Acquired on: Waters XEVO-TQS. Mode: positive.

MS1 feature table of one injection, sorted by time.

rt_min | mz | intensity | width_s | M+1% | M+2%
3.96 | 142.871 | 2.5e6 | 18 | - | -
3.96 | 137.943 | 2.5e6 | 16 | - | -
3.96 | 256.673 | 2.4e6 | 9 | - | -
3.96 | 183.899 | 2.2e6 | 16 | - | -
3.96 | 142.679 | 2.1e6 | 27 | - | -
3.96 | 124.694 | 1.9e6 | 7 | - | -
3.96 | 183.835 | 1.6e6 | 12 | - | -
3.98 | 128.278 | 3.1e6 | 36 | - | -
3.98 | 182.107 | 2.8e6 | 31 | - | -
3.98 | 180.570 | 2.6e6 | 19 | - | -
3.98 | 190.107 | 2.5e6 | 27 | - | -
3.98 | 163.993 | 2.5e6 | 7 | - | -
3.98 | 161.817 | 2.1e6 | 12 | - | -
3.98 | 192.859 | 1.8e6 | 6 | - | -
3.98 | 88.851 | 1.8e6 | 9 | - | -
3.99 | 180.698 | 3.3e6 | 92 | - | -
3.99 | 134.743 | 3.0e6 | 24 | - | -
3.99 | 191.643 | 2.8e6 | 59 | - | -
3.99 | 164.185 | 2.8e6 | 9 | - | -
3.99 | 175.898 | 2.6e6 | 86 | - | -
3.99 | 125.078 | 2.3e6 | 21 | - | -
3.99 | 219.294 | 2.2e6 | 8 | - | -
3.99 | 195.100 | 2.1e6 | 14 | - | -
3.99 | 116.437 | 2.0e6 | 8 | - | -
4.01 | 163.737 | 3.3e6 | 28 | - | -
4.01 | 163.801 | 2.9e6 | 60 | - | -
4.01 | 149.464 | 2.4e6 | 37 | - | -
4.01 | 159.385 | 2.2e6 | 14 | - | -
4.01 | 178.970 | 2.0e6 | 20 | - | -
4.01 | 163.609 | 1.9e6 | 10 | - | -
4.01 | 110.869 | 1.8e6 | 14 | - | -
4.03 | 111.061 | 2.9e6 | 15 | - | -
4.03 | 189.787 | 2.7e6 | 26 | - | -
4.03 | 189.595 | 2.4e6 | 41 | - | -
4.03 | 129.686 | 2.2e6 | 17 | - | -
4.03 | 138.519 | 1.8e6 | 9 | - | -
4.03 | 139.223 | 1.7e6 | 4 | - | -
4.04 | 134.679 | 3.3e6 | 28 | - | -
4.04 | 121.046 | 3.1e6 | 47 | - | -
4.04 | 138.135 | 3.0e6 | 17 | - | -
4.04 | 122.006 | 2.7e6 | 8 | - | -
4.04 | 127.894 | 2.7e6 | 12 | - | -
4.04 | 184.091 | 2.5e6 | 28 | - | -
4.04 | 132.503 | 2.3e6 | 26 | - | -
4.04 | 139.287 | 2.1e6 | 25 | - | -
4.04 | 207.005 | 1.9e6 | 18 | - | -
4.06 | 137.687 | 3.0e6 | 8 | - | -
4.06 | 124.822 | 2.7e6 | 10 | - | -
4.06 | 139.991 | 2.1e6 | 8 | - | -
4.08 | 134.871 | 3.1e6 | 15 | - | -
4.08 | 217.117 | 2.6e6 | 9 | - | -
4.08 | 177.882 | 2.5e6 | 8 | - | -
4.08 | 203.036 | 2.5e6 | 21 | - | -
4.08 | 174.298 | 2.2e6 | 8 | - | -
4.08 | 161.433 | 2.2e6 | 10 | - | -
4.08 | 178.906 | 2.2e6 | 12 | - | -
4.08 | 481.075 | 2.1e6 | 5 | - | -
4.09 | 476.594 | 3.4e6 | 10 | - | -
4.09 | 476.722 | 3.3e6 | 7 | - | -
4.09 | 476.914 | 2.8e6 | 8 | - | -
4.09 | 476.658 | 2.8e6 | 9 | - | -
4.09 | 175.578 | 2.7e6 | 18 | - | -
4.09 | 179.098 | 2.1e6 | 6 | - | -
4.09 | 130.070 | 1.7e6 | 8 | - | -
4.11 | 127.766 | 3.4e6 | 68 | - | -
4.11 | 477.042 | 2.5e6 | 5 | - | -
4.11 | 476.850 | 2.2e6 | 5 | - | -
4.11 | 189.979 | 2.2e6 | 29 | - | -
4.11 | 178.842 | 2.1e6 | 16 | - | -
4.11 | 127.574 | 1.9e6 | 13 | - | -
4.11 | 116.373 | 1.7e6 | 7 | - | -
4.13 | 132.567 | 3.9e6 | 54 | - | -
4.13 | 173.658 | 3.5e6 | 55 | - | -
4.13 | 149.528 | 3.3e6 | 65 | - | -
4.13 | 133.207 | 2.8e6 | 6 | - | -
4.13 | 162.137 | 2.5e6 | 12 | - | -
4.13 | 477.234 | 2.4e6 | 9 | - | -
4.13 | 159.833 | 2.4e6 | 14 | - | -
4.13 | 129.878 | 2.2e6 | 20 | - | -
4.13 | 180.442 | 1.9e6 | 11 | - | -
4.14 | 256.929 | 2.7e6 | 36 | - | -
4.14 | 124.758 | 2.4e6 | 31 | - | -
4.14 | 160.409 | 2.3e6 | 8 | - | -
4.14 | 182.043 | 2.2e6 | 23 | - | -
4.14 | 182.235 | 2.2e6 | 8 | - | -
4.14 | 475.442 | 1.8e6 | 4 | - | -
4.14 | 288.931 | 1.8e6 | 6 | - | -
4.14 | 139.607 | 1.8e6 | 10 | - | -
4.14 | 129.814 | 1.7e6 | 4 | - | -
4.16 | 134.487 | 2.4e6 | 25 | - | -
4.16 | 206.877 | 2.4e6 | 10 | - | -
4.16 | 139.671 | 2.2e6 | 8 | - | -
4.18 | 138.839 | 3.6e6 | 58 | - | -
4.18 | 120.598 | 2.9e6 | 33 | - | -
4.18 | 116.437 | 2.7e6 | 23 | - | -
4.18 | 122.006 | 2.7e6 | 5 | - | -
4.18 | 125.142 | 2.7e6 | 35 | - | -
4.18 | 202.908 | 2.4e6 | 7 | - | -
4.18 | 122.134 | 2.3e6 | 40 | - | -
4.18 | 216.477 | 2.3e6 | 11 | - | -
4.18 | 135.127 | 1.9e6 | 11 | - | -
4.18 | 181.659 | 1.9e6 | 25 | - | -
4.19 | 142.743 | 3.0e6 | 23 | - | -
4.19 | 256.801 | 2.7e6 | 26 | - | -
4.19 | 121.622 | 2.7e6 | 30 | - | -
4.19 | 111.189 | 2.2e6 | 7 | - | -
4.19 | 219.294 | 2.0e6 | 11 | - | -
4.19 | 176.090 | 1.9e6 | 5 | - | -
4.19 | 161.881 | 1.7e6 | 5 | - | -
4.21 | 132.439 | 3.1e6 | 14 | - | -
4.21 | 163.673 | 2.9e6 | 10 | - | -
4.21 | 256.737 | 2.8e6 | 63 | - | -
4.21 | 190.107 | 2.2e6 | 4 | - | -
4.21 | 134.679 | 2.1e6 | 8 | - | -
4.23 | 180.506 | 3.0e6 | 48 | - | -
4.23 | 127.638 | 2.9e6 | 73 | - | -
4.23 | 192.155 | 2.8e6 | 61 | - | -
4.23 | 182.299 | 2.7e6 | 8 | - | -
4.23 | 181.915 | 2.5e6 | 26 | - | -
4.23 | 181.979 | 2.4e6 | 20 | - | -
4.23 | 189.467 | 2.3e6 | 15 | - | -
4.23 | 161.433 | 2.2e6 | 12 | - | -
4.23 | 177.818 | 2.1e6 | 11 | - | -
4.23 | 163.609 | 2.0e6 | 9 | - | -
4.23 | 432.111 | 2.0e6 | 7 | - | -
4.23 | 124.886 | 1.8e6 | 8 | - | -
4.23 | 238.751 | 1.8e6 | 4 | - | -
4.24 | 189.339 | 3.5e6 | 6 | - | -
4.24 | 127.894 | 3.0e6 | 35 | - | -
4.24 | 191.451 | 2.5e6 | 6 | - | -
4.24 | 121.174 | 2.5e6 | 22 | - | -
4.24 | 181.787 | 2.3e6 | 6 | - | -
4.24 | 159.385 | 2.3e6 | 8 | - | -
4.24 | 190.299 | 2.2e6 | 21 | - | -
4.24 | 119.446 | 2.1e6 | 11 | - | -
4.24 | 431.983 | 1.9e6 | 13 | - | -
4.24 | 166.745 | 1.6e6 | 10 | - | -
4.26 | 216.669 | 3.5e6 | 60 | - | -
4.26 | 174.170 | 3.1e6 | 94 | - | -
4.26 | 125.014 | 2.6e6 | 8 | - | -
4.26 | 256.673 | 2.5e6 | 11 | - | -
4.26 | 120.534 | 2.2e6 | 14 | - | -
4.26 | 124.950 | 2.2e6 | 20 | - | -
4.26 | 181.723 | 1.9e6 | 6 | - | -
4.26 | 110.741 | 1.7e6 | 9 | - | -
4.28 | 121.942 | 2.8e6 | 31 | - | -
4.28 | 139.159 | 2.7e6 | 10 | - | -
4.28 | 191.643 | 2.3e6 | 4 | - | -
4.28 | 163.929 | 2.3e6 | 16 | - | -
4.28 | 194.716 | 2.0e6 | 9 | - | -
4.28 | 194.844 | 2.0e6 | 9 | - | -
4.28 | 130.070 | 2.0e6 | 6 | - | -
4.28 | 189.403 | 1.8e6 | 9 | - | -
4.29 | 129.942 | 3.2e6 | 21 | - | -
4.29 | 117.205 | 2.2e6 | 22 | - | -
4.31 | 445.616 | 3.6e6 | 7 | - | -
4.31 | 150.296 | 3.5e6 | 33 | - | -
4.31 | 139.031 | 3.5e6 | 99 | - | -
4.31 | 445.680 | 3.0e6 | 8 | - | -
4.31 | 161.945 | 2.5e6 | 8 | - | -
4.31 | 218.397 | 2.5e6 | 39 | - | -
4.31 | 142.615 | 2.1e6 | 14 | - | -
4.31 | 128.278 | 2.0e6 | 9 | - | -
4.33 | 446.000 | 3.6e6 | 8 | - | -
4.33 | 191.899 | 3.2e6 | 11 | - | -
4.33 | 133.207 | 2.9e6 | 18 | - | -
4.33 | 137.879 | 2.9e6 | 53 | - | -
4.33 | 137.559 | 2.9e6 | 36 | - | -
4.33 | 176.282 | 2.3e6 | 9 | - | -
4.33 | 131.991 | 2.3e6 | 23 | - | -
4.33 | 218.333 | 2.1e6 | 10 | - | -
4.33 | 137.943 | 2.1e6 | 5 | - | -
4.33 | 192.795 | 1.8e6 | 11 | - | -
4.34 | 446.064 | 3.3e6 | 7 | - | -
4.34 | 122.070 | 3.3e6 | 56 | - | -
4.34 | 445.808 | 3.1e6 | 9 | - | -
4.34 | 132.759 | 2.9e6 | 6 | - | -
4.34 | 128.150 | 2.8e6 | 10 | - | -
4.34 | 445.744 | 2.8e6 | 8 | - | -
4.34 | 176.218 | 2.7e6 | 22 | - | -
4.34 | 446.256 | 2.6e6 | 8 | - | -
4.34 | 138.071 | 2.5e6 | 7 | - | -
4.34 | 137.751 | 2.3e6 | 15 | - | -
4.34 | 120.278 | 2.2e6 | 25 | - | -
4.34 | 257.057 | 2.0e6 | 4 | - | -
4.34 | 177.946 | 1.8e6 | 5 | - | -
4.36 | 445.936 | 3.8e6 | 10 | - | -
4.36 | 159.321 | 3.0e6 | 12 | - | -
4.36 | 175.386 | 2.4e6 | 34 | - | -
4.36 | 131.927 | 2.0e6 | 13 | - | -
4.36 | 195.100 | 1.8e6 | 8 | - | -
4.38 | 446.192 | 3.7e6 | 6 | - | -
4.38 | 446.128 | 3.1e6 | 7 | - | -
4.38 | 143.063 | 3.0e6 | 23 | - | -
4.38 | 560.057 | 2.8e6 | 5 | - | -
4.38 | 129.750 | 2.7e6 | 13 | - | -
4.38 | 445.872 | 2.6e6 | 6 | - | -
4.38 | 559.865 | 2.5e6 | 4 | - | -
4.38 | 194.780 | 2.3e6 | 10 | - | -
4.38 | 110.997 | 2.1e6 | 23 | - | -
